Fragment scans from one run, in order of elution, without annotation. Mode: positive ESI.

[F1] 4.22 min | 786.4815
# large (20-100%)
786.4885, 184.0727
# medium (5-20%)
88.1119, 414.2640
# small (0-5%)
396.3010, 413.2743, 742.2682, 446.9590, 708.7791, 388.9604

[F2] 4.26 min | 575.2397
# large (20-100%)
326.9659
# medium (5-20%)
391.0551, 312.9875, 328.9796, 330.9975, 575.2358
# small (0-5%)
373.0444, 349.0109, 344.9766

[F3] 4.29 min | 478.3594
# large (20-100%)
88.1136, 371.1024, 281.0527, 355.0709, 297.0832, 266.9998, 207.0328
# medium (5-20%)
223.0644, 221.0846
# small (0-5%)
265.0210

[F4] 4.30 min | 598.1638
# large (20-100%)
386.9690, 475.0025, 461.0056, 598.1709, 388.9712, 521.0819
# medium (5-20%)
581.1392, 400.9870, 446.9709, 402.9733

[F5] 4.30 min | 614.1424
# large (20-100%)
386.9704, 432.9968, 460.9523, 535.0021, 446.9697, 372.9517
# medium (5-20%)
597.0840, 435.0172, 400.9840, 432.9461

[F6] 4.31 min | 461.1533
# large (20-100%)
386.9725, 400.9852, 268.9747, 370.9387, 269.9716
# medium (5-20%)
326.9682, 271.9921, 386.9482, 340.9809, 326.9535

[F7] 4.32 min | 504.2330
# large (20-100%)
268.9792, 286.9894, 337.1169, 207.0317, 307.1223, 267.0332
# medium (5-20%)
427.1466, 387.9717, 504.2301, 277.1077

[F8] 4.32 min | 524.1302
# large (20-100%)
400.9868, 507.1039, 281.0510, 524.1293, 489.0582, 386.9722, 402.9988
# medium (5-20%)
326.9704, 505.0858, 447.0651

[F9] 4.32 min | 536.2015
# large (20-100%)
326.9664, 429.0890, 459.1211, 536.1940
# medium (5-20%)
341.0129, 328.9789, 459.1006, 325.9249, 519.1709, 281.0532

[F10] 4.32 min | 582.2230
# large (20-100%)
326.9679, 401.0176, 386.9681, 400.9879, 582.2275, 461.0285
# medium (5-20%)
403.0417, 505.1377, 445.0860, 328.9700

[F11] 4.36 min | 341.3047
# large (20-100%)
341.3047, 281.0541
# medium (5-20%)
152.0649, 265.0256, 73.0509, 247.0539, 267.0036, 165.0700
# small (0-5%)
151.1467, 153.0690

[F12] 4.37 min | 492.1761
# large (20-100%)
326.9661, 102.1291
# medium (5-20%)
312.9857, 492.1742, 328.9826, 373.0508, 475.1469, 330.9952, 415.0894

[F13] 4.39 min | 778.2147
# large (20-100%)
778.2150, 355.0707, 371.1009, 429.0902, 281.0482
# medium (5-20%)
341.0156, 743.1911, 596.9331, 654.9454, 445.1279

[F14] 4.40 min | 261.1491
# large (20-100%)
98.9769, 140.0047, 141.0031, 159.9975, 158.9961, 201.0603, 159.0329, 160.0324, 201.0323, 99.9782

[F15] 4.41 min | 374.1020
# large (20-100%)
358.0659, 270.0048, 313.9451, 374.1003, 327.9682, 269.0032, 268.0037, 251.9706, 299.9353, 254.0083

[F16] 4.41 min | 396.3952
# large (20-100%)
59.0627, 396.4004
# medium (5-20%)
351.3506, 295.1786, 338.3289, 338.3483
# small (0-5%)
313.1928, 97.1061, 133.0838, 354.1819

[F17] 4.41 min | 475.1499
# large (20-100%)
326.9658, 312.9906
# medium (5-20%)
475.1447, 328.9833, 312.9730, 415.0945, 386.9739
# small (0-5%)
268.9687, 433.1147, 352.8536

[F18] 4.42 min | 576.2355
# large (20-100%)
326.9667, 576.2431
# medium (5-20%)
328.9810, 347.0007, 312.9887, 443.0983, 499.1747
# small (0-5%)
516.0880, 344.9689, 433.0942

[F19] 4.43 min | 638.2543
# large (20-100%)
386.9709, 621.3096, 372.9904
# medium (5-20%)
493.1085, 638.2522, 509.1858, 433.0474, 565.2479, 597.4305, 388.9801

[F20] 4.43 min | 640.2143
# large (20-100%)
386.9721, 388.9696, 446.9750, 503.0734, 563.1298, 640.2180, 432.9831, 374.9937, 372.9527, 387.9729

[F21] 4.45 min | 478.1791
# large (20-100%)
371.1028, 281.0519, 355.0710, 88.1136, 478.1796, 297.0822, 266.9999, 223.0632, 207.0311, 221.0840

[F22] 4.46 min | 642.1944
# large (20-100%)
446.9695, 460.9416, 642.2028, 491.0275, 505.0650
# medium (5-20%)
388.9641, 434.9846, 448.9857, 625.4095, 504.0827

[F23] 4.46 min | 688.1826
# large (20-100%)
506.9753, 462.9487, 429.0876, 522.9485, 355.0719, 520.9427, 448.9750, 371.1006, 446.9393, 460.9568

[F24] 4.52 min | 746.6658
# large (20-100%)
409.3293, 360.3242, 746.6633
# medium (5-20%)
392.2870, 391.2860
# small (0-5%)
149.0230

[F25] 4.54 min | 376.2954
# large (20-100%)
376.2988, 341.3047, 359.3201
# medium (5-20%)
316.0233, 267.2657, 256.9601, 327.9766, 255.9478, 313.9878, 88.1148

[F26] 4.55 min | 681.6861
# large (20-100%)
621.3123, 344.3516
# medium (5-20%)
509.1852, 565.2551, 681.6812, 453.1220, 664.4541, 622.3250
# small (0-5%)
223.0554, 279.1205

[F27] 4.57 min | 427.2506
# large (20-100%)
427.2504, 179.0012
# medium (5-20%)
164.9852, 247.0629
# small (0-5%)
194.9952, 180.9809, 329.1390, 205.0165, 329.1510, 261.0833

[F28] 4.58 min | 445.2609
# large (20-100%)
427.2516
# medium (5-20%)
179.0001, 247.0664, 326.9781, 386.9647, 328.9653, 164.9866, 428.3754, 241.0911, 410.3749

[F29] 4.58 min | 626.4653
# large (20-100%)
433.4031, 386.9704, 626.4689, 388.9698
# medium (5-20%)
446.9770, 489.0473, 448.9887, 400.9802, 460.9950, 119.0834

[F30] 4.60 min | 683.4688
# large (20-100%)
683.4650, 623.3171
# medium (5-20%)
511.1885, 622.3143, 567.2542, 510.1829
# small (0-5%)
59.0632, 566.2468, 454.1218, 509.1823

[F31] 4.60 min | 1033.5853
# large (20-100%)
1033.5703, 643.2931, 413.2675

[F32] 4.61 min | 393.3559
# large (20-100%)
393.3553, 149.0230, 150.0257
# medium (5-20%)
151.0267
# small (0-5%)
168.0387, 169.0396, 281.1711, 280.1638, 167.0334, 71.0871

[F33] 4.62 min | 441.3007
# large (20-100%)
441.2952, 385.2348, 241.0847, 199.0760, 329.1769, 297.1490, 273.1118, 353.2111
# medium (5-20%)
255.1453, 181.0621

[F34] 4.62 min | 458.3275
# large (20-100%)
385.2406, 241.0858, 329.1794, 199.0757, 458.3311, 273.1143, 441.3936, 353.2137
# medium (5-20%)
441.3085, 398.3098

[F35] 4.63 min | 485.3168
# large (20-100%)
485.3142, 351.2617
# medium (5-20%)
425.2973, 425.3333
# small (0-5%)
425.2766, 172.9765

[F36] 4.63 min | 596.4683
# large (20-100%)
388.9679, 374.9881, 596.4600, 519.1433, 401.0122, 401.0306, 386.9750, 326.9663, 536.2907, 395.0199

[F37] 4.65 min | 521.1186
# large (20-100%)
281.0498, 504.9167, 223.0633, 386.9651, 207.0307, 400.9878, 475.0046, 460.9457
# medium (5-20%)
518.9371, 461.0375

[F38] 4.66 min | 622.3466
# large (20-100%)
510.1897, 566.2513, 509.1872, 454.1255
# medium (5-20%)
223.0519, 453.1240, 336.1800, 279.1147, 335.1777, 280.1180

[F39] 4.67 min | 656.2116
# large (20-100%)
475.0032, 446.9698, 460.9491, 386.9672, 579.1377
# medium (5-20%)
404.9679, 402.9653, 460.9773, 656.2084, 506.9740

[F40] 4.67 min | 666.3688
# large (20-100%)
666.3694, 621.3121
# medium (5-20%)
509.1864, 565.2503
# small (0-5%)
453.1235, 433.1542, 335.1770

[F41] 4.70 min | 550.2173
# large (20-100%)
326.9659
# medium (5-20%)
550.2178, 344.9767, 328.9813, 431.0876, 473.1324, 533.1881
# small (0-5%)
389.0412, 346.9956, 371.0273

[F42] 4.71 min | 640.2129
# large (20-100%)
623.3171
# medium (5-20%)
511.1918, 567.2548, 510.1892, 622.3142, 566.2523
# small (0-5%)
455.1297, 454.1252, 336.1799, 223.0520

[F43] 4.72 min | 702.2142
# large (20-100%)
702.2150, 355.0707, 371.1025, 429.0898, 445.1212, 341.0189, 281.0507
# medium (5-20%)
266.9987, 223.0637, 667.1761

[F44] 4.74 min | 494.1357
# large (20-100%)
386.9676, 372.9888, 312.9536, 494.1343, 326.9670
# medium (5-20%)
298.9403, 370.9330, 417.0569, 477.1032, 370.9565

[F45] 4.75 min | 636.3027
# large (20-100%)
386.9737, 328.9659, 327.9657, 430.3802, 326.9670, 621.3238, 443.0767
# medium (5-20%)
346.9875, 402.9750, 403.0430

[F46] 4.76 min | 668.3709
# large (20-100%)
668.3785, 623.3192, 627.3217
# medium (5-20%)
622.3138
# small (0-5%)
511.1880, 645.3437, 510.1938, 567.2448, 460.9492, 460.9726

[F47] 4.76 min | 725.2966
# large (20-100%)
643.2938, 725.2956, 684.2381
# medium (5-20%)
102.1285
# small (0-5%)
683.2049, 103.1384, 643.3348

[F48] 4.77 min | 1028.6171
# large (20-100%)
621.3107, 638.3387
# medium (5-20%)
1028.6135, 565.2474, 509.1874

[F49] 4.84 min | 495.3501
# large (20-100%)
495.3493, 373.9911, 387.9705, 313.9510, 327.9669
# medium (5-20%)
372.9909, 386.9701, 478.1123, 413.2686, 312.9505

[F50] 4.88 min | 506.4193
# large (20-100%)
326.9666
# medium (5-20%)
328.9816, 312.9854, 373.0473, 433.1068, 506.4244, 330.9984
# small (0-5%)
88.1122, 391.0616, 415.0998

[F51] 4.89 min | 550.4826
# large (20-100%)
326.9648, 431.0882, 550.4828
# medium (5-20%)
429.0883, 533.1906, 343.0134, 341.0167, 403.0540, 490.2651, 473.1362

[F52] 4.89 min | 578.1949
# large (20-100%)
386.9721, 372.9872, 326.9669, 312.9510, 578.1943, 561.4860
# medium (5-20%)
370.9338, 375.0186, 298.9384, 387.9784

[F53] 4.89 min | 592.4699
# large (20-100%)
592.4738
# medium (5-20%)
386.9720, 328.9679, 459.1227, 429.0938
# small (0-5%)
104.1104, 326.9615, 400.9797, 386.9491, 391.0091

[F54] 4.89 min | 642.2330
# large (20-100%)
386.9718, 446.9700, 400.9856, 461.0228, 388.9692
# medium (5-20%)
505.0870, 460.9990, 565.1517, 476.9893, 460.9638

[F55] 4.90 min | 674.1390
# large (20-100%)
460.9570, 386.9698, 595.0189, 493.0017, 597.0465, 446.9859, 446.9620, 520.9402, 522.9467, 520.9628

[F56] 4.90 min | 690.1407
# large (20-100%)
520.9481, 386.9714, 568.9886, 372.9964, 553.0064, 312.9903, 566.9614, 522.9636, 506.9324, 536.9653

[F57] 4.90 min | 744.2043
# large (20-100%)
460.9499, 520.9564, 462.9692, 448.9612, 607.1270, 268.9746, 744.2066
# medium (5-20%)
522.9620, 505.0236, 727.4882

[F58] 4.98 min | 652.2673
# large (20-100%)
386.9688, 451.0596
# medium (5-20%)
372.9915, 391.0012, 635.2314, 388.9854, 652.2665, 370.9345
# small (0-5%)
402.9611, 460.9500

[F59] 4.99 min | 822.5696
# large (20-100%)
822.5609, 804.5609
# medium (5-20%)
184.0742
# small (0-5%)
339.2952, 639.4939, 760.7505, 580.9774

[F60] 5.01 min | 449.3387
# large (20-100%)
449.3372, 59.0624
# medium (5-20%)
386.9667
# small (0-5%)
350.3583, 326.9653, 388.9732, 327.9614, 408.3616, 402.9689, 239.0839

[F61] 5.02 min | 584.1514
# large (20-100%)
386.9698, 584.1484, 432.9943, 507.0691, 463.0037, 446.9769
# medium (5-20%)
372.9556, 520.9440, 505.1144, 326.9602

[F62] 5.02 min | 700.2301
# large (20-100%)
700.2228, 460.9548, 448.9667, 446.9771, 434.9901, 386.9724, 446.9404, 326.9656
# medium (5-20%)
563.0722, 268.9808

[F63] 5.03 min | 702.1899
# large (20-100%)
506.9731, 355.0733, 520.9643, 460.9559, 534.9669, 371.1031, 520.9412, 565.0607, 462.9576, 522.9386

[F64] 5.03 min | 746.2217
# large (20-100%)
520.9550, 580.9633, 326.9675, 312.9870, 566.9827, 460.9534
# medium (5-20%)
252.9827, 506.9695, 609.0942, 506.9874

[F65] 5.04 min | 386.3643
# large (20-100%)
369.3413, 113.0604
# medium (5-20%)
369.1258, 386.3689, 368.3875, 88.1147, 369.2172, 131.0695, 67.0538, 74.0983

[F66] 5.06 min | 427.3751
# large (20-100%)
252.9835, 88.1160, 213.1341, 409.3577
# medium (5-20%)
59.0687, 100.1150

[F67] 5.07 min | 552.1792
# large (20-100%)
386.9695, 372.9905, 552.1813
# medium (5-20%)
433.0454, 312.9523, 370.9380
# small (0-5%)
326.9633, 402.9691, 535.1522, 388.9854

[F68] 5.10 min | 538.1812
# large (20-100%)
355.0713, 538.1796, 429.0893, 341.0201, 281.0504
# medium (5-20%)
266.9991, 221.0839, 357.0841
# small (0-5%)
223.0689, 209.0482

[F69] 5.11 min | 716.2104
# large (20-100%)
460.9537, 520.9651, 534.9932, 522.9534, 639.0763, 506.9439, 639.1283, 446.9677, 462.9481, 716.2173

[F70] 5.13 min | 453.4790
# large (20-100%)
88.1129, 453.4753, 102.1263
# medium (5-20%)
366.3645, 352.3558, 436.3781, 333.1510
# small (0-5%)
294.2048, 60.0862

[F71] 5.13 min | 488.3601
# large (20-100%)
327.2515, 326.9594, 453.3713
# medium (5-20%)
268.9789, 471.4014, 471.3316, 326.9722, 411.1468, 157.0844, 165.0851

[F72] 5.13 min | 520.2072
# large (20-100%)
326.9666, 520.2111
# medium (5-20%)
443.1224, 340.9826, 312.9856, 328.9881, 341.0228, 357.0138, 503.1670, 330.9995

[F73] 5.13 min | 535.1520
# large (20-100%)
386.9678, 460.9539, 402.9728, 372.9934
# medium (5-20%)
433.0322, 535.1519, 475.0916, 414.9418, 387.0041, 341.0065

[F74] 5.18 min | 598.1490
# large (20-100%)
598.1501, 281.0523, 355.0702, 341.0192, 581.1277, 475.0053, 297.0822
# medium (5-20%)
223.0628, 563.0723, 267.0007

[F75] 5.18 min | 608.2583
# large (20-100%)
326.9681, 184.0736, 608.2632, 362.9912, 590.4603, 386.9756, 344.9729
# medium (5-20%)
489.1151, 531.1717, 380.9931

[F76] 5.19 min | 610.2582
# large (20-100%)
415.0364, 326.9666, 431.0710, 533.1744, 400.9827, 610.2640, 328.9616, 446.9686, 491.1315, 463.0974

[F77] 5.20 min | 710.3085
# large (20-100%)
386.9663, 710.2988, 402.9615, 449.0429
# medium (5-20%)
388.9825, 509.1102, 693.2822, 565.1653, 559.1592, 431.0325

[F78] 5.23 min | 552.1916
# large (20-100%)
386.9704, 371.1023, 355.0713, 552.1938, 281.0525, 445.1203, 266.9995, 372.9894
# medium (5-20%)
223.0641, 341.0185

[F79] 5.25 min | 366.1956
# large (20-100%)
279.0930, 88.1131, 201.0489
# medium (5-20%)
223.1006, 239.1440
# small (0-5%)
139.0157

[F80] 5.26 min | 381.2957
# large (20-100%)
260.9568, 195.1168, 172.9450, 127.0887, 103.1282, 102.1283
# medium (5-20%)
346.1911, 322.2179

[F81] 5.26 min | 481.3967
# large (20-100%)
481.3980, 88.1160
# medium (5-20%)
89.1164, 464.3817, 132.1435, 257.0021
# small (0-5%)
413.2693

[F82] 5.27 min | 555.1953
# large (20-100%)
555.1960, 374.1007, 358.0701, 373.1008, 357.0680, 389.9692, 372.1017, 356.0703, 448.1174
# medium (5-20%)
283.0483

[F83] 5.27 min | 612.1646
# large (20-100%)
401.0041, 281.0542, 355.0697, 489.0594, 297.0826, 595.1338
# medium (5-20%)
326.9655, 505.1008, 223.0616, 535.1384

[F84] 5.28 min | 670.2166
# large (20-100%)
653.4426
# medium (5-20%)
119.0858, 446.9777, 460.9590, 670.2102
# small (0-5%)
386.9694, 519.3690, 475.0005, 388.9664, 385.2952

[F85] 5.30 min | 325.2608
# large (20-100%)
88.1143, 224.1883, 238.1526, 182.1287, 294.9241, 224.1661
# medium (5-20%)
181.0553, 84.0831, 294.9520, 69.0742

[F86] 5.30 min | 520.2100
# large (20-100%)
326.9641
# medium (5-20%)
328.9818, 520.2054, 443.1218, 503.1779, 312.9896, 391.0529
# small (0-5%)
373.0502, 330.9984, 433.1090

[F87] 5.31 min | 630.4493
# large (20-100%)
630.4420, 571.3661
# medium (5-20%)
571.3954, 104.1104
# small (0-5%)
146.9825, 464.9358, 450.9789, 326.9750, 432.9907, 86.0980

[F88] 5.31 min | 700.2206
# large (20-100%)
460.9517, 446.9731, 700.2166, 386.9738, 492.9919, 475.0070, 461.0166, 386.9601
# medium (5-20%)
535.0059, 400.9905

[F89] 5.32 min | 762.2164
# large (20-100%)
762.2156, 355.0698, 429.0906, 281.0507, 503.1057
# medium (5-20%)
341.0196, 371.1001, 580.9639, 725.1652, 522.9485

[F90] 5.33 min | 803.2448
# large (20-100%)
413.2680, 803.2401
# medium (5-20%)
785.5783, 184.0734, 723.5373
# small (0-5%)
59.0626, 741.4785, 523.9419, 496.0608

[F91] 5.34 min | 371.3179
# large (20-100%)
355.0700, 266.9985
# medium (5-20%)
73.0486, 250.9670, 281.0512, 265.0182
# small (0-5%)
268.9746, 252.9445, 248.9892, 339.0450

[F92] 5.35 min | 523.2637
# large (20-100%)
523.2679, 327.9662, 329.9659, 328.9649, 326.9717, 401.9826, 460.9468, 159.0816, 404.0453, 374.0513

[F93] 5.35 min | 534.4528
# large (20-100%)
270.9769, 88.1129, 391.0897, 326.9629, 312.9438, 288.9872, 331.0317, 457.1321, 287.9882, 312.9933

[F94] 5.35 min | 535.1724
# large (20-100%)
460.9578, 371.1000, 355.0690, 88.1151, 327.9614, 386.9627
# medium (5-20%)
392.0973, 326.9659, 445.1171, 400.9830

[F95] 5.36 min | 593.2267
# large (20-100%)
593.2280, 59.0626
# medium (5-20%)
327.9875, 387.9686, 386.9754
# small (0-5%)
446.9727, 400.9899, 327.9594, 576.2318, 476.9776

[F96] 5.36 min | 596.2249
# large (20-100%)
596.2210, 505.1167, 429.0849, 386.9722, 461.9638, 475.0133
# medium (5-20%)
323.0905, 536.0059, 519.1107, 282.0478

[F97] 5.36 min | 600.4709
# large (20-100%)
600.4620
# medium (5-20%)
415.2530, 565.3989, 448.9699, 434.9870, 415.2742, 583.4182, 583.4590, 177.1138
# small (0-5%)
400.9843

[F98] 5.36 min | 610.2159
# large (20-100%)
386.9705, 402.9651, 281.0508
# medium (5-20%)
503.1158, 431.0318, 446.9624, 326.9608, 416.9775, 388.9789, 221.0790

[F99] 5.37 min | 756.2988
# large (20-100%)
446.9736, 460.9485, 756.2941, 184.0749
# medium (5-20%)
491.0342, 268.9774, 448.9838, 520.9603, 551.0880, 102.1292

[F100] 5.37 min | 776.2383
# large (20-100%)
776.2321, 371.1012, 355.0699
# medium (5-20%)
445.1201, 341.0184, 429.0894, 281.0506, 741.1971, 503.1066, 580.9520

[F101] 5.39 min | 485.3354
# large (20-100%)
485.3354
# small (0-5%)
268.9874, 59.0586

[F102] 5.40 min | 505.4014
# large (20-100%)
505.3959, 401.0172, 59.0633, 326.9673, 403.0288
# medium (5-20%)
400.9951, 401.0301, 343.0066, 312.9571, 422.1934

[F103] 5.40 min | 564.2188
# large (20-100%)
429.0912, 326.9664, 341.0178, 447.0912
# medium (5-20%)
403.0628, 342.9953, 328.9827, 386.9730, 361.0055, 223.0607

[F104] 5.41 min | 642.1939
# large (20-100%)
446.9747, 642.1952, 565.1121, 462.9976, 476.9780
# medium (5-20%)
460.9543, 386.9678, 520.9758, 520.9599, 523.0652

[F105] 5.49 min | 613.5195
# large (20-100%)
613.5198, 356.0715, 281.0516, 282.0529, 389.9685, 355.0720
# medium (5-20%)
596.1385, 388.9680, 298.0850, 297.0846

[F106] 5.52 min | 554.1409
# large (20-100%)
386.9697, 432.9940, 554.1406, 372.9541, 446.9751
# medium (5-20%)
358.9398, 326.9671, 537.1067, 435.0096
# small (0-5%)
73.0494

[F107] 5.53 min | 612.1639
# large (20-100%)
612.1628, 388.9671, 355.0695, 281.0524, 297.0822, 595.1418, 223.0623, 387.9693
# medium (5-20%)
433.0325, 404.9610

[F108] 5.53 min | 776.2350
# large (20-100%)
776.2321, 371.1012, 355.0700, 445.1179, 429.0865
# medium (5-20%)
341.0173, 281.0506, 741.2006, 503.1072, 267.0006

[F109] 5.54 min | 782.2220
# large (20-100%)
184.0733
# medium (5-20%)
185.0755, 375.1017, 357.0816, 186.0759, 359.0594
# small (0-5%)
723.4882, 446.9319, 433.0912

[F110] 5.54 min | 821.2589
# large (20-100%)
821.2526
# medium (5-20%)
580.9282, 582.9660, 581.9468, 184.0738, 597.9410, 326.9716, 595.9422, 595.9715, 59.0625

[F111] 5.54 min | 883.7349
# large (20-100%)
469.3296, 606.5493
# medium (5-20%)
437.3531, 469.3552, 824.5693, 184.0701, 824.5970, 623.5264, 313.2701, 699.5949

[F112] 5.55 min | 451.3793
# large (20-100%)
451.3748, 352.3594
# medium (5-20%)
409.3300, 391.3243, 177.0898, 165.0916, 321.2430, 59.0627, 179.1048, 279.1967

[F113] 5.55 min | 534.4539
# large (20-100%)
534.4552, 88.1137, 326.9658, 517.2040
# medium (5-20%)
340.9804, 461.1331, 457.1236, 415.1071, 447.2747, 357.0154

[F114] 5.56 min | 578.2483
# large (20-100%)
326.9660, 501.1656, 386.9688
# medium (5-20%)
578.2535, 328.9759, 346.9876, 389.0412, 417.0750, 561.2185, 459.1192

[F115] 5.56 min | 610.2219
# large (20-100%)
386.9693
# medium (5-20%)
402.9642, 610.2203, 491.0908, 431.0324
# small (0-5%)
449.0418, 388.9903, 593.1898, 533.1373, 407.0004

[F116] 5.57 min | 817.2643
# large (20-100%)
817.2634
# medium (5-20%)
521.9511, 59.0634, 184.0745
# small (0-5%)
463.9533, 520.9514, 461.9506, 805.5782, 507.9659, 578.0439

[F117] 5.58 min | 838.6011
# large (20-100%)
780.5516, 838.5920
# medium (5-20%)
184.0728, 578.5272

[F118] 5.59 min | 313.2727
# large (20-100%)
91.0559, 149.0230, 313.2756
# medium (5-20%)
205.0855, 239.0723, 73.0535
# small (0-5%)
65.0415, 223.1271, 149.0464, 95.0875

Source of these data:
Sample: run type: pooled QC
Title: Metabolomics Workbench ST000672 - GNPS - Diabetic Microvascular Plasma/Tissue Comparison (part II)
